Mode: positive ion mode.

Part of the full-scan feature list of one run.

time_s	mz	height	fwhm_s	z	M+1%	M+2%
969	607.591	4.2e1	10	-	-	-
969	663.654	2.8e1	4	-	-	-
969	629.562	2.4e1	5	-	-	-
969	718.693	2.3e1	3	-	-	-
969	663.460	2.2e1	4	-	-	-
969	701.684	1.2e1	7	-	-	-
969	615.545	2.8e1	6	-	-	-
969	506.465	2.5e1	9	-	-	-
970	624.633	4.5e1	4	-	-	-
970	548.505	4.2e1	7	-	-	-
970	626.536	3.1e1	8	-	-	-
970	583.596	3.0e1	8	-	-	-
970	684.624	2.6e1	4	-	-	-
970	682.628	2.1e1	5	-	-	-
970	560.509	3.2e1	7	-	-	-
970	113.017	2.0e1	5	-	-	-
970	684.639	1.9e1	5	-	-	-
970	708.735	1.9e1	4	-	-	-
970	689.561	1.7e1	4	-	-	-
970	706.727	1.6e1	5	-	-	-
971	139.989	5.4e1	18	-	-	-
971	582.581	5.3e1	6	-	-	-
971	550.522	5.1e1	6	-	-	-
971	143.960	4.2e1	8	-	-	-
971	406.335	5.3e1	3	-	-	-
971	596.601	4.8e1	3	-	-	-
971	635.619	4.0e1	7	-	-	-
971	555.561	2.9e1	5	-	-	-
971	601.548	2.7e1	6	-	-	-
971	480.438	2.0e1	4	-	-	-
971	747.562	1.8e1	5	-	-	-
971	728.703	1.6e1	6	-	-	-
971	514.524	1.4e1	3	-	-	-
971	795.508	8.1e0	5	-	-	-
972	659.626	2.2e1	7	-	-	-
972	558.480	1.8e1	6	-	-	-
972	670.619	3.2e1	3	-	-	-
972	494.464	2.1e1	5	-	-	-
972	681.704	1.1e1	4	-	-	-
973	614.567	3.3e1	4	-	-	-
973	102.128	1.9e1	5	-	-	-
973	509.483	1.8e1	4	-	-	-
973	407.322	1.6e1	6	-	-	-
973	610.626	4.2e1	4	-	-	-
973	676.662	3.8e1	14	-	-	-
973	537.525	2.9e1	5	-	-	-
973	445.315	2.6e1	3	-	-	-
973	186.981	2.2e1	7	-	-	-
973	597.604	2.1e1	7	-	-	-
973	600.422	2.0e1	4	-	-	-
973	290.208	1.8e1	3	-	-	-
973	470.466	1.6e1	13	-	-	-
974	524.516	5.3e1	8	-	-	-
974	648.639	5.1e1	3	1	61	96
974	579.560	4.9e1	33	-	-	-
974	310.315	3.8e1	2	-	-	-
974	549.511	3.1e1	7	-	-	-
974	572.529	2.8e1	4	-	-	-
974	481.443	1.3e1	3	-	-	-
974	624.623	5.2e1	5	-	-	-
974	639.629	2.9e1	4	-	-	-
974	243.887	2.8e1	9	-	-	-
974	714.667	2.4e1	3	-	-	-
974	542.560	2.0e1	3	-	-	-
974	443.342	1.7e1	5	-	-	-
974	491.427	1.4e1	5	-	-	-
975	512.507	3.3e1	4	-	-	-
975	520.477	2.9e1	15	-	-	-
975	558.494	2.4e1	3	-	-	-
975	730.717	1.5e1	5	-	-	-
975	486.504	1.4e1	3	-	-	-
975	551.532	4.4e1	5	-	-	-
975	617.560	3.2e1	6	-	-	-
975	631.597	2.5e1	4	-	-	-
975	482.472	2.2e1	7	-	-	-
975	223.987	1.6e1	6	-	-	-
975	142.993	1.1e1	8	-	-	-
976	674.653	4.6e1	9	-	-	-
976	574.517	3.7e1	8	-	-	-
976	645.594	3.1e1	4	-	-	-
976	665.665	2.8e1	7	-	-	-
976	677.670	2.5e1	5	-	-	-
976	113.015	2.3e1	8	-	-	-
976	393.303	2.1e1	5	-	-	-
976	662.650	5.0e1	15	-	-	-
976	565.535	4.3e1	3	-	-	-
976	696.637	2.5e1	6	-	-	-
976	663.661	2.3e1	3	-	-	-
976	489.347	1.9e1	5	-	-	-
976	487.360	1.9e1	4	-	-	-
976	440.355	1.1e1	5	-	-	-
977	648.627	5.5e1	5	-	-	-
977	616.570	4.4e1	15	-	-	-
977	563.523	3.5e1	5	-	-	-
977	520.487	3.0e1	7	-	-	-
977	605.568	5.1e1	4	-	-	-
977	593.572	3.9e1	5	-	-	-
977	534.497	3.9e1	11	-	-	-
977	656.607	2.8e1	7	-	-	-
977	661.637	2.6e1	8	-	-	-
